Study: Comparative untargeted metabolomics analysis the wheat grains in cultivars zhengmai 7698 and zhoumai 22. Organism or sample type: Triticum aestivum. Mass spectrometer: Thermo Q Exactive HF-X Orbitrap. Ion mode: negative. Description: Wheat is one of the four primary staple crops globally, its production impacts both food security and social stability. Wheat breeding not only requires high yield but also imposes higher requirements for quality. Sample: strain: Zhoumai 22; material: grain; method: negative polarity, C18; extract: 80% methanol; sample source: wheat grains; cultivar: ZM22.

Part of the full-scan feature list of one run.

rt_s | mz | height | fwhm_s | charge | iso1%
470 | 287.2229 | 1.4e6 | 5 | - | -
471 | 315.1580 | 1.8e6 | 4 | - | -
471 | 381.2647 | 9.4e6 | 8 | 1 | 26
471 | 295.1919 | 5.0e6 | 4 | 1 | 19
471 | 315.1942 | 3.9e6 | 9 | 1 | 21
471 | 447.1978 | 3.1e6 | 4 | 1 | 19
471 | 518.9671 | 2.9e6 | 5 | - | -
471 | 317.1733 | 2.6e6 | 5 | - | -
471 | 363.2535 | 1.5e6 | 8 | - | -
471 | 449.2520 | 1.4e6 | 8 | - | -
471 | 562.9570 | 1.3e6 | 5 | - | -
472 | 379.2102 | 9.2e6 | 5 | 1 | 22
472 | 311.2228 | 6.2e6 | 5 | 1 | 20
472 | 515.1851 | 1.4e6 | 5 | - | -
472 | 195.1384 | 2.0e6 | 5 | - | -
473 | 567.1777 | 7.4e6 | 5 | 1 | 32
473 | 635.1654 | 4.6e6 | 5 | 1 | 21
473 | 317.2096 | 4.1e6 | 5 | 1 | 19
473 | 379.1802 | 3.6e6 | 6 | 1 | 18
473 | 353.1864 | 2.8e6 | 5 | - | -
473 | 703.1528 | 2.5e6 | 5 | 1 | 33
473 | 771.1402 | 2.1e6 | 5 | 1 | 34
473 | 493.1733 | 1.9e6 | 3 | - | -
473 | 425.1859 | 1.8e6 | 5 | - | -
473 | 629.1480 | 1.7e6 | 4 | - | -
473 | 561.1607 | 1.6e6 | 6 | - | -
474 | 613.4453 | 5.5e6 | 4 | 1 | 39
474 | 872.5640 | 2.1e6 | 39 | - | -
474 | 681.4325 | 2.0e6 | 3 | 1 | 43
474 | 749.4196 | 1.4e6 | 3 | - | -
474 | 297.1527 | 7.7e6 | 8 | 1 | 22
474 | 651.3527 | 4.5e6 | 3 | 1 | 36
474 | 264.9242 | 2.6e6 | 4 | - | -
474 | 805.4875 | 2.2e6 | 46 | 1 | 70
474 | 742.5400 | 1.8e6 | 50 | - | -
474 | 299.2223 | 1.7e6 | 5 | - | -
474 | 276.1602 | 1.7e6 | 5 | - | -
474 | 300.9911 | 1.4e6 | 7 | - | -
474 | 611.4294 | 1.3e6 | 3 | - | -
475 | 802.5609 | 7.4e6 | 79 | 1 | 47
475 | 463.0931 | 4.7e6 | 5 | - | -
475 | 431.2435 | 4.3e6 | 4 | 1 | 32
475 | 719.3404 | 2.5e6 | 4 | 1 | 49
475 | 581.3490 | 2.4e6 | 3 | - | -
475 | 1024.7254 | 2.2e6 | 4 | 1 | 57
475 | 787.3284 | 2.1e6 | 4 | - | -
475 | 813.4911 | 2.0e6 | 81 | 1 | 66
475 | 171.1018 | 1.5e6 | 5 | - | -
475 | 377.1619 | 1.4e6 | 5 | - | -
475 | 605.0852 | 8.7e6 | 6 | 1 | 17
475 | 767.5319 | 7.2e6 | 39 | 1 | 23
475 | 323.1065 | 5.6e6 | 5 | 1 | 15
475 | 673.0730 | 5.2e6 | 6 | 1 | 18
475 | 621.2722 | 4.6e6 | 4 | 1 | 32
475 | 689.2601 | 4.1e6 | 4 | 1 | 38
475 | 741.0606 | 3.5e6 | 6 | 1 | 27
475 | 744.5555 | 3.1e6 | 84 | - | -
475 | 531.0807 | 3.1e6 | 5 | 1 | 26
475 | 599.0687 | 3.1e6 | 5 | - | -
475 | 1048.7256 | 3.0e6 | 4 | 1 | 72
475 | 399.2175 | 2.3e6 | 4 | - | -
475 | 757.2477 | 2.2e6 | 4 | - | -
475 | 667.0569 | 1.7e6 | 5 | - | -
475 | 399.1128 | 1.6e6 | 4 | - | -
475 | 283.2275 | 1.5e6 | 12 | - | -
475 | 877.0350 | 1.5e6 | 5 | - | -
475 | 735.0433 | 1.4e6 | 5 | - | -
475 | 499.2309 | 1.4e6 | 5 | - | -
476 | 272.2312 | 5.8e6 | 5 | - | -
476 | 767.4878 | 2.7e6 | 33 | - | -
476 | 833.5198 | 2.5e6 | 85 | 1 | 53
476 | 809.0481 | 2.2e6 | 5 | - | -
476 | 221.6931 | 2.2e6 | 7 | - | -
476 | 199.1334 | 1.9e6 | 5 | - | -
476 | 825.2346 | 1.5e6 | 4 | - | -
476 | 714.5528 | 2.5e6 | 24 | - | -
476 | 265.3756 | 2.0e6 | 5 | - | -
477 | 121.0283 | 7.1e6 | 48 | - | -
477 | 746.5067 | 6.1e6 | 85 | - | -
477 | 265.1123 | 3.1e6 | 3 | - | -
477 | 319.2275 | 2.6e6 | 5 | - | -
477 | 806.5833 | 1.9e6 | 43 | - | -
478 | 835.5206 | 1.7e6 | 45 | - | -
478 | 747.5126 | 2.4e6 | 84 | - | -
478 | 837.4900 | 2.3e6 | 53 | 1 | 50
478 | 343.2276 | 1.8e6 | 7 | 1 | 27
478 | 415.1291 | 1.4e6 | 7 | - | -
479 | 619.4220 | 2.4e6 | 19 | 1 | 42
480 | 505.2942 | 1.7e6 | 5 | 1 | 34
481 | 483.3116 | 5.5e6 | 5 | 1 | 35
481 | 337.1996 | 2.6e6 | 5 | - | -
482 | 721.3660 | 6.8e6 | 4 | 1 | 45
482 | 675.3602 | 5.8e6 | 4 | 1 | 36
482 | 789.3532 | 1.6e6 | 4 | 1 | 47
483 | 391.2855 | 4.9e6 | 4 | 1 | 29
483 | 459.2733 | 1.9e6 | 6 | 1 | 31
484 | 158.9777 | 3.6e6 | 177 | - | -
485 | 257.2122 | 1.6e6 | 4 | - | -
486 | 310.9311 | 9.1e6 | 155 | - | -
486 | 500.2341 | 7.4e6 | 4 | 1 | 29
